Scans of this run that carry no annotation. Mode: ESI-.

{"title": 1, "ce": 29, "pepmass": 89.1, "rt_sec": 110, "mzs": [88.8,75.9], "intensities": [1.000,0.001]}

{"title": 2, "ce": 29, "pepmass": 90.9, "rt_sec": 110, "mzs": [90.8,76.9,72.9,71.9,58.9], "intensities": [1.000,0.001,0.001,0.001,0.001]}

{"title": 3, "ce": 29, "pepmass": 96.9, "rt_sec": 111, "mzs": [96.7,52.7], "intensities": [1.000,0.027]}

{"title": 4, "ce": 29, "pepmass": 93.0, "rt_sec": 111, "mzs": [92.7,76.9,73.9,60.9], "intensities": [1.000,0.001,0.002,0.002]}

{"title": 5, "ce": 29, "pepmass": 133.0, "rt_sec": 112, "mzs": [133.0,114.8], "intensities": [1.000,0.033]}

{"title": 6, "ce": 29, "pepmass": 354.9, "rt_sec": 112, "mzs": [311.1], "intensities": [1.000]}

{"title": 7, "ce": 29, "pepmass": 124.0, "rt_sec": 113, "mzs": [123.9,105.8,104.7,103.8,91.8,79.7,79.0,61.8,59.8], "intensities": [0.337,0.035,0.127,0.054,0.051,0.625,0.150,1.000,0.033]}

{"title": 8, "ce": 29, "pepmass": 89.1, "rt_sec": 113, "mzs": [88.7,70.9,58.9], "intensities": [1.000,0.003,0.001]}

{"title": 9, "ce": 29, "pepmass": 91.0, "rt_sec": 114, "mzs": [90.7,89.7], "intensities": [1.000,0.078]}

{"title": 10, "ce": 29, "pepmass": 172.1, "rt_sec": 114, "mzs": [172.0,154.0,153.1], "intensities": [1.000,0.800,0.432]}

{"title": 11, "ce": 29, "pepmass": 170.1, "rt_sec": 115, "mzs": [169.9,153.9,153.0,152.1,71.8], "intensities": [0.461,0.044,1.000,0.708,0.044]}

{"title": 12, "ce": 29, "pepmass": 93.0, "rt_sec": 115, "mzs": [92.8,72.9], "intensities": [1.000,0.002]}

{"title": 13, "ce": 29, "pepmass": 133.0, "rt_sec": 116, "mzs": [132.8,114.9], "intensities": [1.000,0.038]}

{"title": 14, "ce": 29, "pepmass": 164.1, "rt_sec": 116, "mzs": [164.0,147.9,146.9,71.8], "intensities": [0.602,0.073,1.000,0.032]}

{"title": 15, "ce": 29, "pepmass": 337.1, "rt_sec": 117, "mzs": [249.1,190.9,163.0], "intensities": [0.049,1.000,0.076]}

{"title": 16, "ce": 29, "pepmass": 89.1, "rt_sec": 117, "mzs": [88.7,70.9], "intensities": [1.000,0.001]}

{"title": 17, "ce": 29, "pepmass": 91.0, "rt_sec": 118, "mzs": [90.7,76.9], "intensities": [1.000,0.001]}

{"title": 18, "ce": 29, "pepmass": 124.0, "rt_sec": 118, "mzs": [123.8,104.9,92.8,79.9,79.3,61.8,59.7], "intensities": [0.427,0.100,0.055,0.454,0.497,1.000,0.051]}

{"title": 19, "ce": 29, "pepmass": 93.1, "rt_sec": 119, "mzs": [92.7,72.9,61.0,60.0], "intensities": [1.000,0.001,0.002,0.001]}

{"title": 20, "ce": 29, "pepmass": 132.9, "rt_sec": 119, "mzs": [132.9,115.0], "intensities": [1.000,0.032]}

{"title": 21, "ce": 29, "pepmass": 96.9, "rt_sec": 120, "mzs": [96.6,52.7], "intensities": [1.000,0.031]}

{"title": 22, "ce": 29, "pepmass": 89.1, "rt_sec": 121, "mzs": [88.8,70.9], "intensities": [1.000,0.003]}

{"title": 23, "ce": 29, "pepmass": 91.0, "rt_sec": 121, "mzs": [90.7,88.9,75.9,70.9,58.9], "intensities": [1.000,0.003,0.002,0.001,0.001]}

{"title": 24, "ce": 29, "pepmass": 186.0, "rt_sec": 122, "mzs": [186.0,168.9,166.9,140.8,126.0,124.8], "intensities": [0.087,0.036,0.067,0.030,0.062,1.000]}

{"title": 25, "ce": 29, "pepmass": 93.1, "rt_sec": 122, "mzs": [92.9,91.9], "intensities": [1.000,0.043]}

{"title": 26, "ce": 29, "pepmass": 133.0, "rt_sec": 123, "mzs": [132.9,114.7], "intensities": [1.000,0.035]}

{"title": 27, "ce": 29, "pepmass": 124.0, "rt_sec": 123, "mzs": [123.8,104.8,103.8,91.8,79.6,78.8,61.7], "intensities": [0.382,0.145,0.042,0.035,0.801,0.041,1.000]}

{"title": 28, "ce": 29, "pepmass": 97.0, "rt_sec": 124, "mzs": [96.7,52.7], "intensities": [1.000,0.032]}

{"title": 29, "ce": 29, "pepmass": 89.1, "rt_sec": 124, "mzs": [88.7,87.8], "intensities": [1.000,0.080]}

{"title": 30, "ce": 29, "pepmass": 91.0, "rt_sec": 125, "mzs": [90.7,88.9,76.1], "intensities": [1.000,0.002,0.002]}

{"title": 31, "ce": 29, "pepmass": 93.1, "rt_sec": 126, "mzs": [92.8,92.0], "intensities": [1.000,0.034]}

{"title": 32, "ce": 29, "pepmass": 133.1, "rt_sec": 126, "mzs": [132.9,114.8], "intensities": [1.000,0.037]}

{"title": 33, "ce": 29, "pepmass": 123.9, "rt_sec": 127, "mzs": [124.0,104.8,91.8,79.7,78.6,61.6], "intensities": [0.325,0.168,0.031,0.670,0.032,1.000]}

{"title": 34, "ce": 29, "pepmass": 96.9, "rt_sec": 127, "mzs": [96.8,52.6], "intensities": [1.000,0.038]}

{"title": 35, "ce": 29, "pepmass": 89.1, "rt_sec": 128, "mzs": [88.7,70.9], "intensities": [1.000,0.003]}

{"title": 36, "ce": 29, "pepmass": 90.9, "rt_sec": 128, "mzs": [90.7,76.9,70.9], "intensities": [1.000,0.001,0.001]}

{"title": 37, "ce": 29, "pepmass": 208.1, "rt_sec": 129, "mzs": [208.1,190.0,189.0,164.9,164.0,146.1,144.9,121.0,119.9,118.9], "intensities": [0.034,0.071,0.039,0.045,1.000,0.083,0.042,0.099,0.210,0.037]}

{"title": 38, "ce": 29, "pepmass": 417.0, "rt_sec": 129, "mzs": [208.0], "intensities": [1.000]}

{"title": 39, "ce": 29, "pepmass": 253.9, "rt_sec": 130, "mzs": [208.0,207.3], "intensities": [1.000,0.117]}

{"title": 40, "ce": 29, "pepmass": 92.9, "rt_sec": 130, "mzs": [92.7,59.9,58.9], "intensities": [1.000,0.001,0.001]}

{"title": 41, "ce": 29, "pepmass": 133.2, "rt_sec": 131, "mzs": [132.9,114.9], "intensities": [1.000,0.066]}

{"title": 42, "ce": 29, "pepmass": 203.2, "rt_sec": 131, "mzs": [186.0,172.9,160.1,159.0,142.0,117.0,115.8], "intensities": [0.100,0.030,0.102,1.000,0.105,0.031,0.262]}

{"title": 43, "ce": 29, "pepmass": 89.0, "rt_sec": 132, "mzs": [88.7,87.8], "intensities": [1.000,0.080]}

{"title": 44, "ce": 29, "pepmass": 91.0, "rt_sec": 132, "mzs": [90.9,90.0], "intensities": [1.000,0.090]}

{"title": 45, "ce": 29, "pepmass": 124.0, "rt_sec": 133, "mzs": [123.8,106.0,105.0,104.2,91.8,79.6,61.8], "intensities": [0.382,0.073,0.143,0.105,0.031,0.980,1.000]}

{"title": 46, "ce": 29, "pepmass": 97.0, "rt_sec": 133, "mzs": [96.7,52.7], "intensities": [1.000,0.034]}

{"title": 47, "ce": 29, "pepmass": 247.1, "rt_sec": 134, "mzs": [174.0,173.0,111.9,110.8], "intensities": [0.074,1.000,0.032,0.420]}

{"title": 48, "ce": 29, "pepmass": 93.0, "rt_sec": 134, "mzs": [92.7,60.9], "intensities": [1.000,0.002]}

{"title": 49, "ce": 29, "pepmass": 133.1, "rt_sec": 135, "mzs": [133.0,114.7], "intensities": [1.000,0.039]}

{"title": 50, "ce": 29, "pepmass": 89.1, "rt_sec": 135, "mzs": [88.7,70.9], "intensities": [1.000,0.002]}

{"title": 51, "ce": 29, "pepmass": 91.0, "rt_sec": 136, "mzs": [90.7,76.9,72.9], "intensities": [1.000,0.001,0.001]}

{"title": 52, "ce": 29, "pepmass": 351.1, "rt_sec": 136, "mzs": [334.1,333.2,315.2,309.1,291.1,267.1,250.0,249.1,231.1,193.0,178.9,174.8,112.8], "intensities": [0.092,0.450,0.031,0.041,0.031,0.055,0.063,1.000,0.129,0.053,0.106,0.090,0.286]}

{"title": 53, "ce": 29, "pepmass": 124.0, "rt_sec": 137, "mzs": [123.8,104.9,103.8,92.8,79.7,78.7,61.6], "intensities": [0.358,0.200,0.060,0.030,0.878,0.076,1.000]}

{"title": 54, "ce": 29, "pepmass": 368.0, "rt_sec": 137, "mzs": [350.1,349.5,250.9,190.9,179.0,160.9,112.7], "intensities": [0.590,0.083,0.062,0.045,1.000,0.044,0.046]}

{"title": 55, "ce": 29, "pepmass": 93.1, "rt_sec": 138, "mzs": [92.8,89.9,73.9,72.0], "intensities": [1.000,0.001,0.004,0.001]}

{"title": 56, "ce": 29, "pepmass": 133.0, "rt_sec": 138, "mzs": [133.0,114.8,114.1,88.9,86.9], "intensities": [1.000,0.035,0.006,0.015,0.006]}

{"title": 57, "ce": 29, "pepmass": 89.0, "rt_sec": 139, "mzs": [88.8,58.9], "intensities": [1.000,0.001]}

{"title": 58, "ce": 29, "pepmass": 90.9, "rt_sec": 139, "mzs": [90.7,73.0,59.9,59.0], "intensities": [1.000,0.001,0.002,0.001]}

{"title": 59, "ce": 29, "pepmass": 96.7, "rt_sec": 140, "mzs": [96.7,52.6], "intensities": [1.000,0.037]}

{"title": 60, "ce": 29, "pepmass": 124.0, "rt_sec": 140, "mzs": [123.7,104.9,103.9,79.8,79.1,61.6], "intensities": [0.267,0.124,0.053,0.535,0.122,1.000]}

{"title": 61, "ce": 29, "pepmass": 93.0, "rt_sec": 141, "mzs": [92.7,89.9,60.9], "intensities": [1.000,0.001,0.002]}

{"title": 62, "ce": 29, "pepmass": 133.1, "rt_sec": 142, "mzs": [132.9,114.9,88.8], "intensities": [1.000,0.040,0.012]}

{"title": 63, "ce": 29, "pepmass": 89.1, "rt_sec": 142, "mzs": [88.8,75.9], "intensities": [1.000,0.001]}

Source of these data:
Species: Nicotiana tabacum
Sample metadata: material: leaf; method: LC-MS negative ion mode, Thermo LTQ; strain: White Burley
Dataset: M-CMV infected Nicotiana tabacum
Accession: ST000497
